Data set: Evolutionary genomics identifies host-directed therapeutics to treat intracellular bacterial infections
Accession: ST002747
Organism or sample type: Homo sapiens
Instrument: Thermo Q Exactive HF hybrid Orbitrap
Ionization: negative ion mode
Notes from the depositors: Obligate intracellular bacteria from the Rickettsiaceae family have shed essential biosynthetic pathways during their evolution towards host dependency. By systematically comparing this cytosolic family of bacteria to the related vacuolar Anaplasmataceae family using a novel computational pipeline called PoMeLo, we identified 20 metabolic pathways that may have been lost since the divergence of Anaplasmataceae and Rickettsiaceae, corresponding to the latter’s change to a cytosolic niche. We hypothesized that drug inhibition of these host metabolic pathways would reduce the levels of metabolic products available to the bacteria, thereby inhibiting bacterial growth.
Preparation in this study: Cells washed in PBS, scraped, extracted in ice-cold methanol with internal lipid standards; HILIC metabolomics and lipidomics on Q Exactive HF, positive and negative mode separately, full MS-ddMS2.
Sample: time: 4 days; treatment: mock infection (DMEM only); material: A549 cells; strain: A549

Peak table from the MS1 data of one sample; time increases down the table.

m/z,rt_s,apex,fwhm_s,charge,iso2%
398.291,366,1.8e5,11,-,-
702.545,366,1.7e5,4,-,-
759.569,366,5.4e5,5,-,-
1579.152,366,4.9e5,5,1,-
848.543,366,3.4e5,6,1,-
1540.135,366,2.5e5,7,-,-
493.361,366,2.5e5,24,-,-
783.376,367,4.3e5,4,-,-
292.192,367,3.5e5,41,-,-
834.528,367,2.1e5,4,-,-
1098.813,367,2.0e5,3,-,-
301.792,367,9.8e5,11,-,-
864.614,368,4.0e5,5,1,-
1460.089,368,3.5e5,4,-,-
1494.088,368,2.1e5,6,-,-
745.549,369,1.3e6,7,1,-
811.599,369,5.5e5,6,1,-
1562.153,369,2.6e5,3,1,-
632.490,369,2.1e5,6,-,-
716.487,369,1.7e5,3,-,-
878.630,369,5.5e5,4,1,-
1538.145,369,3.2e5,5,1,-
471.384,369,2.4e5,4,-,-
785.583,369,1.2e6,4,-,-
1487.124,369,9.9e5,3,-,-
529.463,369,6.5e5,5,1,-
1547.182,369,3.0e5,3,-,-
704.525,369,2.7e5,4,-,-
824.544,369,2.4e5,5,-,-
1546.173,369,1.8e5,3,-,-
841.578,369,1.7e5,5,-,-
597.551,370,6.2e5,7,-,-
1463.126,370,5.9e5,4,1,-
583.534,370,5.4e5,6,-,-
1513.139,370,4.3e5,3,-,-
943.629,370,3.7e5,4,-,-
880.646,370,3.3e5,7,-,-
728.560,370,3.5e5,4,1,-
519.406,370,2.8e5,18,-,-
866.629,370,2.6e5,5,-,-
872.263,370,2.2e5,3,-,-
434.339,370,1.7e5,3,-,-
786.587,371,6.1e5,5,-,-
1548.192,371,2.0e5,4,1,-
598.517,371,1.1e6,5,1,-
601.517,371,9.6e5,4,1,-
1462.122,371,7.7e5,4,-,-
649.508,371,7.3e5,13,1,-
1523.182,371,5.3e5,3,-,-
535.521,371,3.5e5,7,-,-
1482.905,371,3.4e5,4,1,-
837.614,371,3.1e5,5,-,-
894.624,371,3.1e5,5,1,-
770.962,371,2.9e5,4,2,-
623.454,371,2.8e5,6,1,-
571.498,371,2.8e5,4,-,-
574.498,371,2.6e5,4,-,-
722.515,371,2.6e5,5,-,-
1518.115,371,2.5e5,4,1,-
1436.110,371,2.4e5,4,1,-
944.633,371,2.1e5,4,-,-
706.340,371,1.9e5,3,-,-
812.546,371,1.9e5,4,-,-
880.604,371,1.9e5,3,-,-
538.521,372,8.9e5,5,1,-
301.795,372,6.5e5,5,-,-
704.561,372,5.3e5,5,1,-
713.534,372,5.0e5,14,1,-
762.546,372,4.8e5,5,1,-
1264.056,372,4.8e5,4,1,-
834.616,372,4.2e5,7,-,-
221.154,372,3.2e5,16,-,-
720.357,372,3.1e5,3,-,-
1261.058,372,2.8e5,3,1,-
1485.165,372,2.2e5,3,-,-
1508.164,372,2.0e5,3,1,-
1574.208,372,2.0e5,9,-,-
620.455,372,1.9e5,3,-,-
619.553,372,1.9e5,4,-,-
637.470,372,5.4e5,4,-,-
1494.121,372,5.1e5,5,-,-
1469.095,372,5.0e5,2,-,-
810.404,372,3.0e5,3,-,-
1498.178,372,2.6e5,4,1,-
677.537,372,1.8e5,4,-,-
1444.113,373,8.2e5,4,1,51
1520.141,373,3.8e5,5,-,-
812.384,373,2.9e5,5,1,-
800.561,373,2.7e5,4,-,-
1056.804,373,2.6e5,3,1,-
796.389,373,2.4e5,4,-,-
909.582,373,2.1e5,6,-,-
619.463,373,1.7e5,5,-,-
833.612,373,1.4e6,7,-,-
838.598,373,1.4e6,4,1,-
1280.830,373,3.5e5,5,-,-
724.881,373,2.7e5,2,-,-
730.397,373,2.4e5,5,-,-
1500.081,373,2.1e5,4,-,-
1534.185,373,2.0e5,8,-,-
1564.183,373,1.7e5,6,-,-
1450.066,373,7.9e5,4,1,41
1495.125,373,5.1e5,4,-,-
1524.193,373,4.5e5,4,1,-
1468.083,373,4.4e5,5,-,-
826.400,373,3.6e5,4,-,-
1501.082,373,3.5e5,3,1,-
1477.084,373,3.1e5,5,1,-
1510.179,373,2.9e5,3,1,-
339.327,374,1.8e5,4,-,-
1279.826,374,4.9e5,5,-,-
806.534,374,2.3e5,6,-,-
1575.213,374,2.0e5,7,-,-
1470.130,375,1.6e6,4,1,48
1488.135,375,5.4e5,9,1,46
566.516,375,4.9e5,4,1,-
1521.146,375,3.8e5,5,-,-
1476.080,375,3.6e5,4,-,-
724.175,375,2.8e5,5,-,-
859.626,376,7.0e5,9,1,-
552.500,376,3.8e5,4,-,-
730.577,376,7.6e5,5,1,17
605.480,377,1.5e6,4,1,-
1496.145,377,7.2e5,6,1,55
882.624,377,6.3e5,7,1,-
588.464,377,4.5e5,4,1,-
752.363,377,1.9e5,2,-,-
1533.197,377,1.8e5,3,-,-
858.624,377,1.4e6,10,-,-
591.464,377,1.2e6,5,1,-
1550.212,377,1.2e6,5,1,45
1536.199,377,7.5e5,4,1,-
1492.926,377,2.1e5,4,1,-
808.626,377,2.0e5,5,-,-
714.542,377,1.7e5,7,-,-
896.641,377,9.1e5,7,1,18
712.530,377,8.8e5,17,-,-
781.560,377,4.9e5,5,-,-
886.619,377,2.8e5,5,-,-
1515.155,377,2.6e5,6,-,-
872.598,377,2.1e5,4,1,-
1576.224,378,4.2e5,5,-,-
1562.210,378,3.0e5,5,1,50
704.525,378,2.2e5,4,-,-
1578.231,378,2.2e5,4,1,-
756.592,378,2.2e5,6,-,-
807.587,378,1.7e5,8,1,-
760.515,378,3.0e5,8,1,-
768.358,378,2.7e5,4,-,-
763.550,378,2.3e5,6,-,-
763.465,379,3.6e5,4,-,-
782.374,379,2.8e5,4,-,-
598.542,379,1.6e6,5,1,11
674.514,379,1.2e6,5,1,-
780.556,379,9.8e5,5,-,-
610.543,379,7.2e5,4,1,-
596.525,379,5.9e5,4,1,-
906.636,379,3.8e5,4,1,38
1577.229,379,3.5e5,4,-,-
1135.763,379,2.8e5,4,2,-
574.498,379,2.7e5,4,-,-
1148.770,379,2.1e5,4,2,-
887.569,379,1.7e5,4,1,-
584.527,380,1.2e6,4,-,-
601.517,380,1.1e6,3,1,-
1446.130,380,5.5e5,4,1,-
866.631,380,4.3e5,5,1,-
819.578,380,3.3e5,4,-,-
802.562,380,2.9e5,8,1,-
837.614,380,2.9e5,5,1,-
885.674,380,1.8e5,4,-,-
593.529,380,1.8e5,6,-,-
813.614,380,9.8e5,7,-,-
613.518,380,5.0e5,4,1,-
762.964,380,2.4e5,5,1,-
786.532,380,2.3e5,3,-,-
592.532,381,2.2e5,5,-,-
1240.058,381,1.8e5,2,1,-
821.285,381,6.7e5,4,1,-
1032.806,381,2.9e5,6,1,-
763.524,381,2.9e5,6,1,-
1289.847,381,2.8e5,5,1,-
1448.134,381,2.6e5,5,-,-
1472.145,381,1.2e6,4,1,34
880.646,381,5.8e5,5,1,-
833.642,381,3.1e5,6,-,-
885.582,381,3.1e5,4,-,-
1266.840,381,2.7e5,4,-,-
700.210,381,2.1e5,3,-,-
794.265,382,6.9e5,4,1,40
421.405,382,1.7e6,5,1,-
1402.064,382,1.6e6,4,1,59
311.169,382,8.1e5,8,1,-
1522.159,382,5.6e5,6,1,54
339.200,382,4.7e5,9,1,-
782.532,382,4.2e5,4,1,-
297.153,382,3.2e5,8,-,-
813.543,382,2.6e5,6,-,-
801.296,383,5.1e5,4,1,-
890.641,383,3.1e5,3,-,-
